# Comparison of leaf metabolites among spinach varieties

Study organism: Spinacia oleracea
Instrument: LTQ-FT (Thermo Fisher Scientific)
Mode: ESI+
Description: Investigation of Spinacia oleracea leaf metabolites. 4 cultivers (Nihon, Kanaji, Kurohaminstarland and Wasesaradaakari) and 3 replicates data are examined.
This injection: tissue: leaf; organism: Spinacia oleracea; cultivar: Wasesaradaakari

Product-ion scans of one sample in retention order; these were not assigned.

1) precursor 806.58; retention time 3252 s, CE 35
m_z: [243.37,261.30,333.23,335.24,337.37,489.34,501.33,503.40,521.40,539.42,543.42,557.39,595.38,613.48]
rel_int: [32,51,45,430,90,34,28,61,112,72,53,29,325,999]

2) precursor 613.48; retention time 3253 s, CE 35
m_z: [335.23,337.28,365.33,447.98,475.38,489.34,503.32,521.53,529.33,539.50,543.45,557.37,577.50,595.40]
rel_int: [84,105,61,124,93,115,229,468,98,236,68,75,74,999]

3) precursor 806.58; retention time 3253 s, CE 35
m_z: [259.30,261.24,317.25,333.34,335.31,337.19,503.43,521.40,529.50,531.37,539.45,548.14,595.45,613.43]
rel_int: [26,39,38,53,325,87,51,108,33,23,36,37,341,999]

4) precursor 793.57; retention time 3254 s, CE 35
m_z: [480.07,489.41,499.47,503.65,537.49,544.43,578.76,596.56,613.25,614.46,727.55,748.26,758.48,774.81]
rel_int: [58,55,54,107,105,80,130,100,289,999,72,64,61,532]

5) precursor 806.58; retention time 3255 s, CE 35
m_z: [259.25,261.40,317.34,333.30,335.26,337.32,503.35,521.42,531.33,539.53,543.32,547.99,595.47,613.43]
rel_int: [38,53,51,63,415,116,71,90,39,51,32,58,363,999]

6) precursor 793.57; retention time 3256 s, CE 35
m_z: [335.50,424.56,432.22,511.40,560.76,589.14,614.25,637.45,722.42,732.81,733.80,758.15,774.66,775.78]
rel_int: [67,166,87,63,46,102,999,101,97,120,63,372,70,107]

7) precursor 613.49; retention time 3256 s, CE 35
m_z: [335.36,337.27,383.43,448.25,489.42,503.45,517.41,521.47,529.39,539.41,543.47,557.47,577.57,595.52]
rel_int: [86,75,51,57,72,152,65,417,76,245,71,61,83,999]

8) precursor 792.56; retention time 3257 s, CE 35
m_z: [335.26,424.98,461.47,475.20,503.23,538.41,539.31,595.71,613.47,652.48,732.61,757.32,773.89,774.80]
rel_int: [103,57,70,85,56,65,152,214,999,178,203,200,342,141]

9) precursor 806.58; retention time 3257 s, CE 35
m_z: [259.26,261.27,317.33,333.36,335.34,337.32,503.31,521.49,529.49,539.44,543.43,548.15,595.39,613.43]
rel_int: [28,28,33,61,462,136,66,100,35,78,40,36,268,999]

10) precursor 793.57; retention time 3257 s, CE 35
m_z: [235.53,336.27,339.43,488.21,506.61,568.62,586.58,596.58,613.36,614.41,722.47,758.26,774.98,776.08]
rel_int: [44,104,35,43,40,133,37,160,292,999,81,211,350,85]

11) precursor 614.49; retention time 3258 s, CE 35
m_z: [336.52,449.38,489.56,490.29,504.36,521.49,522.42,530.43,540.47,544.40,558.29,578.44,595.71,596.43]
rel_int: [58,56,61,104,205,98,347,61,222,82,133,64,106,999]

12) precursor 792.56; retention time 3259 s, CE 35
m_z: [431.04,435.63,521.25,569.12,585.68,595.61,613.44,651.03,676.74,718.13,732.44,757.57,773.88,775.08]
rel_int: [69,41,55,45,57,88,999,51,47,97,240,128,268,167]

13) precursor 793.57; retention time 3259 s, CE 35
m_z: [319.37,351.40,474.33,506.44,529.21,539.24,596.56,613.47,614.55,734.96,757.46,758.63,774.75,775.50]
rel_int: [37,39,34,96,44,26,53,177,999,34,26,47,231,178]

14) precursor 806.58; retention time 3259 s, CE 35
m_z: [241.25,261.21,333.32,335.34,337.25,489.29,503.37,521.45,529.46,539.36,543.46,548.10,595.40,613.46]
rel_int: [29,33,50,343,75,27,35,124,31,54,41,44,324,999]

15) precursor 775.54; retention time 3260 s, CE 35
m_z: [243.09,335.61,369.18,479.68,567.51,613.46,638.00,679.47,683.76,697.51,703.43,721.51,739.19,757.41]
rel_int: [102,112,125,58,77,999,75,72,117,140,156,115,124,335]

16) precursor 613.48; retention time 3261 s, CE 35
m_z: [335.25,337.36,341.29,475.47,489.43,503.39,515.41,521.36,529.30,539.42,543.40,557.40,577.54,595.43]
rel_int: [98,106,76,64,102,264,66,559,83,286,88,83,72,999]

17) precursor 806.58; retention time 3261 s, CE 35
m_z: [261.22,315.25,317.43,333.24,335.34,337.34,457.37,503.57,521.35,529.66,539.45,543.40,595.40,613.54]
rel_int: [36,30,34,56,426,88,26,68,116,28,71,50,298,999]

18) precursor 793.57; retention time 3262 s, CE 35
m_z: [333.59,334.56,335.30,337.17,450.33,522.30,529.59,596.60,613.66,614.46,758.31,774.56,775.52,778.78]
rel_int: [91,94,76,147,98,87,85,158,437,999,92,259,116,139]

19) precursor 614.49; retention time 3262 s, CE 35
m_z: [335.28,336.24,448.46,449.30,476.46,490.25,503.35,504.38,522.45,540.47,544.46,558.44,578.49,596.36]
rel_int: [54,57,57,55,60,87,71,142,396,222,77,98,67,999]

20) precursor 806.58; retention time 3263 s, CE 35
m_z: [241.21,259.34,261.33,333.23,335.34,337.32,501.35,503.41,521.43,531.50,539.37,543.44,595.39,613.48]
rel_int: [27,30,67,61,415,95,29,85,121,30,30,40,326,999]

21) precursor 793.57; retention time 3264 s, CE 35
m_z: [355.61,376.44,446.07,539.71,544.66,581.49,596.40,613.30,614.42,662.25,698.40,758.34,774.73,777.52]
rel_int: [50,73,65,60,87,56,94,312,999,97,63,124,274,91]

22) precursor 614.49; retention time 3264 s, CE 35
m_z: [336.34,449.31,490.54,503.74,504.50,521.62,522.45,530.46,539.44,540.53,558.44,578.47,595.80,596.47]
rel_int: [83,93,125,135,167,228,575,85,164,402,113,127,393,999]

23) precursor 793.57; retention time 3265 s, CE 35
m_z: [387.61,498.20,515.31,543.30,586.79,596.50,613.46,614.40,694.69,733.52,734.45,774.22,775.14,775.84]
rel_int: [81,56,49,58,66,141,331,999,79,54,54,84,113,105]

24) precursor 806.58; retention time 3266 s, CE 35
m_z: [259.40,261.34,317.19,333.32,335.33,337.29,503.36,521.49,529.45,539.42,543.52,548.15,595.44,613.44]
rel_int: [25,31,39,84,420,82,55,110,33,50,40,39,389,999]

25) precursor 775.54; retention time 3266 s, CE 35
m_z: [307.40,323.48,420.98,441.63,535.20,556.36,569.59,603.61,613.38,635.51,663.41,679.40,721.71,757.42]
rel_int: [105,72,110,109,63,153,180,82,999,145,96,97,121,216]

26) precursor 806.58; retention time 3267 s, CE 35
m_z: [261.28,317.42,333.27,335.28,337.30,489.35,503.45,521.45,529.32,539.47,543.45,548.13,595.46,613.41]
rel_int: [32,38,50,358,113,27,70,91,31,50,46,34,282,999]

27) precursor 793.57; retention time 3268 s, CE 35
m_z: [335.39,363.44,393.40,403.43,421.68,427.57,490.73,496.18,532.39,613.61,614.48,636.21,656.15,733.51]
rel_int: [91,38,37,30,33,40,64,58,36,251,999,48,47,39]

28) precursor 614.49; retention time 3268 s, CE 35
m_z: [448.37,449.32,490.32,503.40,504.37,521.41,522.46,530.49,540.38,544.38,560.40,578.50,595.53,596.43]
rel_int: [84,109,66,81,154,107,424,74,212,88,68,70,203,999]

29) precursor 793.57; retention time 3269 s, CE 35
m_z: [331.43,335.28,340.59,342.98,415.42,432.42,463.17,486.38,502.60,518.47,613.47,614.44,757.94,775.48]
rel_int: [68,44,42,43,43,42,98,51,71,46,349,999,76,58]

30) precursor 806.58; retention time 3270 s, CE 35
m_z: [241.28,259.33,261.31,317.30,333.32,335.27,337.33,489.50,503.36,521.49,539.41,543.45,595.51,613.47]
rel_int: [26,22,50,47,50,416,106,34,50,145,35,28,320,999]

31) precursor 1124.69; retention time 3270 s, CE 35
m_z: [864.49,899.62,949.63,995.62,1038.60,1062.58,1066.57,1067.60,1096.57,1106.67]
rel_int: [21,15,15,62,31,20,999,13,33,229]

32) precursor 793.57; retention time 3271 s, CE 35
m_z: [243.51,333.14,402.54,416.52,522.38,596.68,613.87,614.66,676.43,682.09,733.81,747.44,758.31,775.61]
rel_int: [162,150,215,165,182,167,999,172,163,176,173,202,222,208]

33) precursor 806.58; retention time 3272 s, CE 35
m_z: [241.32,261.33,317.27,333.31,335.34,337.30,503.43,517.41,521.49,539.44,543.42,548.03,595.43,613.42]
rel_int: [31,31,33,52,386,90,65,25,105,30,27,113,336,999]

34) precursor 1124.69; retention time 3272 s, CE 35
m_z: [863.75,864.46,899.73,949.59,995.49,1038.65,1065.82,1066.60,1067.39,1096.76,1106.67]
rel_int: [12,16,17,14,90,44,104,999,15,41,273]

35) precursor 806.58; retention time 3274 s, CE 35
m_z: [259.26,261.30,317.32,333.36,335.25,337.24,503.45,521.50,529.33,539.45,543.34,548.07,595.36,613.41]
rel_int: [31,48,40,50,400,96,57,95,27,41,36,46,295,999]

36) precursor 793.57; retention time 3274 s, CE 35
m_z: [327.10,452.47,489.29,505.54,561.15,596.48,613.69,614.51,667.71,679.97,733.81,758.12,775.92,777.44]
rel_int: [67,73,129,74,62,340,450,999,72,200,86,298,103,71]

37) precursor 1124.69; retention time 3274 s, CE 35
m_z: [864.57,899.53,949.68,994.76,995.69,1038.49,1062.53,1066.54,1096.60,1106.04,1106.66]
rel_int: [14,15,15,15,60,40,16,999,40,30,206]

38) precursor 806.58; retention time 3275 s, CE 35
m_z: [241.17,261.27,317.16,333.34,335.28,337.26,503.49,521.46,529.40,539.45,543.50,548.17,595.40,613.47]
rel_int: [30,37,37,46,416,102,50,91,34,53,46,95,312,999]

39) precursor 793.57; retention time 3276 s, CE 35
m_z: [241.45,335.41,465.65,471.87,515.59,521.86,553.73,592.66,614.01,614.70,719.71,734.46,735.30,747.32]
rel_int: [157,152,231,144,147,188,256,184,455,999,544,158,260,209]

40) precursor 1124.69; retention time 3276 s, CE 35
m_z: [864.48,899.50,949.66,994.73,995.66,1038.65,1062.64,1065.77,1066.65,1067.55,1095.98,1096.83,1105.72,1106.66]
rel_int: [21,15,15,32,68,45,17,296,999,13,15,31,59,269]

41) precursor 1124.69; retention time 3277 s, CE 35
m_z: [863.56,864.57,899.57,994.40,995.52,1037.78,1038.60,1062.72,1065.71,1066.62,1067.50,1096.65,1105.74,1106.64]
rel_int: [12,23,12,16,75,11,44,13,210,999,13,42,44,270]

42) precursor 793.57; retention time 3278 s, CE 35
m_z: [316.12,336.28,472.82,515.40,516.24,518.46,558.07,582.60,596.49,613.56,614.54,733.44,746.89,758.30]
rel_int: [87,106,96,271,115,91,83,92,126,86,999,198,89,120]

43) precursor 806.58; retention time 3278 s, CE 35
m_z: [259.16,261.33,317.35,333.36,335.24,337.39,503.39,521.43,529.33,539.47,543.32,548.21,595.40,613.51]
rel_int: [28,42,49,52,389,90,58,105,34,66,29,100,328,999]

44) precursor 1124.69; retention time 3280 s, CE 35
m_z: [864.48,899.51,994.64,995.69,1038.07,1038.69,1062.63,1065.87,1066.63,1067.66,1095.99,1096.66,1105.62,1106.60]
rel_int: [25,19,21,77,20,42,18,314,999,14,14,38,37,270]

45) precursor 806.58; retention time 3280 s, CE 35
m_z: [261.32,315.33,317.27,333.33,335.29,337.32,489.56,503.43,521.53,539.35,543.60,548.16,595.50,613.39]
rel_int: [49,29,31,53,425,130,34,29,116,37,30,152,303,999]

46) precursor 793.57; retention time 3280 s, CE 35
m_z: [327.10,497.41,506.17,520.12,521.36,596.53,613.48,614.60,686.71,718.95,727.83,739.73,773.42,775.50]
rel_int: [127,166,100,95,182,220,117,999,226,287,117,110,137,116]

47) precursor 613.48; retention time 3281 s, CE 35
m_z: [333.16,335.29,337.41,448.20,449.39,475.25,489.29,503.35,517.49,521.51,539.42,557.40,577.50,595.43]
rel_int: [75,71,88,796,82,64,67,176,72,508,253,75,73,999]

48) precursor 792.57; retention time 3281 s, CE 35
m_z: [273.17,335.19,475.24,539.42,540.32,553.77,595.59,596.64,613.48,620.58,653.18,730.93,733.10,757.40]
rel_int: [45,71,70,121,49,468,240,46,999,53,66,56,52,56]

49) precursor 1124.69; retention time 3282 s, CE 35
m_z: [863.99,864.64,899.60,949.73,994.75,995.66,1038.05,1038.70,1062.81,1065.71,1066.63,1067.66,1096.62,1106.56]
rel_int: [12,14,17,12,20,69,17,29,15,158,999,18,38,275]

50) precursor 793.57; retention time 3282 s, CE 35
m_z: [321.22,504.35,541.26,550.65,578.64,596.38,607.60,613.37,614.62,726.57,758.38,763.26,773.38,775.51]
rel_int: [96,134,163,132,304,203,135,131,999,84,173,138,92,363]

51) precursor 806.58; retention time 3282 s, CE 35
m_z: [241.38,259.20,261.29,333.31,335.21,337.34,391.17,503.51,521.41,539.42,543.57,548.27,595.43,613.50]
rel_int: [30,42,45,56,311,127,31,38,101,50,49,150,309,999]

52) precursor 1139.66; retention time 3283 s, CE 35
m_z: [914.57,1010.55,1053.56,1081.59,1082.52,1111.63,1121.61]
rel_int: [12,44,28,999,15,27,363]

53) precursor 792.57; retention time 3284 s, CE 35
m_z: [391.59,443.53,446.87,470.79,498.37,554.14,557.44,595.42,613.49,653.27,679.39,756.84,770.82,774.89]
rel_int: [97,52,56,68,60,144,55,209,999,152,65,62,62,75]

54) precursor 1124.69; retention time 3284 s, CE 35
m_z: [864.47,899.56,949.66,995.64,1038.64,1062.63,1066.53,1096.67,1106.64]
rel_int: [18,14,12,49,31,13,999,43,224]

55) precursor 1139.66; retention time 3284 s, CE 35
m_z: [879.53,914.55,1010.60,1053.58,1081.60,1111.66,1121.61]
rel_int: [18,11,41,30,999,28,360]

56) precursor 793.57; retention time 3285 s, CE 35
m_z: [434.30,452.57,476.83,543.49,568.43,613.57,614.49,698.73,734.96,748.52,757.75,758.44,765.58,790.22]
rel_int: [50,98,60,66,58,65,999,86,205,61,123,49,112,68]

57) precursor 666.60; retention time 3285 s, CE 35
m_z: [310.76,311.60,338.16,398.41,501.59,505.68,519.20,547.54,553.34,554.45,567.34,568.38,648.33,657.04]
rel_int: [330,265,262,587,999,424,273,295,348,374,323,367,680,306]

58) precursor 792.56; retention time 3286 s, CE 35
m_z: [335.18,431.40,436.41,543.24,553.32,554.10,595.62,613.36,702.31,733.28,748.06,757.61,772.68,774.27]
rel_int: [59,65,54,81,95,239,199,999,69,64,66,57,169,67]

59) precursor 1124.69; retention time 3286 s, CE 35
m_z: [864.61,899.52,949.44,994.65,995.62,1038.70,1062.71,1066.51,1067.59,1078.65,1096.55,1106.57]
rel_int: [23,20,18,14,62,36,11,999,14,10,41,240]

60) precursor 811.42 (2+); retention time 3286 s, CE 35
m_z: [666.24,680.16,680.98,722.87,727.99,736.41,737.06,788.29,789.02,793.60,1066.45,1164.51,1165.53,1222.56]
rel_int: [195,576,119,171,78,404,999,171,89,135,78,112,153,100]
